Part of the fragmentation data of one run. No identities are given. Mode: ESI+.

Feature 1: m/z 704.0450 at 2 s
Main peaks (20-100%) at m/z 644.0140.
Other peaks (0-20%) at m/z 453.8725,582.0099,645.0189.

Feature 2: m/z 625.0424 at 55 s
Main peaks (20-100%) at m/z 622.0289,623.0320.
Other peaks (0-20%) at m/z 393.9694,477.9884,540.0057,541.0090,558.0153.

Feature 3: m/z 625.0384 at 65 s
Main peaks (20-100%) at m/z 622.0292,623.0322.
Other peaks (0-20%) at m/z 393.9702,475.9937,477.9892,540.0078,541.0105,558.0170.

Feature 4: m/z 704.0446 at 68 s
Main peaks (20-100%) at m/z 644.0137.
Other peaks (0-20%) at m/z 97.0673,226.0477,602.0208,643.9362,644.9590,645.0219.

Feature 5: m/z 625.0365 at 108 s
Main peaks (20-100%) at m/z 622.0291,623.0322.
Other peaks (0-20%) at m/z 393.9702,475.9913,477.9916,540.0062,541.0084,558.0154.

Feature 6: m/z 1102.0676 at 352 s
Main peaks (20-100%) at m/z 120.0826,130.0463,136.0733,169.0971,229.1187,248.1240,416.2162,417.2136,440.2194.
Other peaks (0-20%) at m/z 219.1487.

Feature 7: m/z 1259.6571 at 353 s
Main peaks (20-100%) at m/z 248.1223,416.2112,440.2087.
Other peaks (0-20%) at m/z 120.0820,147.0760,169.0952,270.1440,398.1974,417.2103,702.3341.

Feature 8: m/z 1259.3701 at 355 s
Main peaks (20-100%) at m/z 120.0787,248.1231,270.1427,398.2039,416.2132,417.2169,440.2126.
Other peaks (0-20%) at m/z 169.0936,216.0969,249.1255.

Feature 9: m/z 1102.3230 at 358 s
Main peaks (20-100%) at m/z 120.0797,129.1017,136.0748,147.0759,169.0966,248.1217,270.1470,398.1980,416.2145,440.2112.

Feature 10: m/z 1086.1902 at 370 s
Main peaks (20-100%) at m/z 120.0803,129.1027,136.0751,169.0962,270.1477,288.1543,289.1544,379.1588,416.2140,440.2132.

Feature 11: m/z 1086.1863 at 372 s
Main peaks (20-100%) at m/z 120.0791,136.0745,169.0968,270.1456,288.1551.
Other peaks (0-20%) at m/z 147.0757,230.1123,376.1773,416.2130,440.2081.

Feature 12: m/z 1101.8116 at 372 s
Main peaks (20-100%) at m/z 120.0797,136.0736,248.1207,416.2133.
Other peaks (0-20%) at m/z 229.1188,283.1418,398.2025,417.2136,440.2105,544.2708.

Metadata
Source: Homo sapiens
Mass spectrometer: maXis
Sample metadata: material: plasma
Study: S aureus infection biomarkers
MassIVE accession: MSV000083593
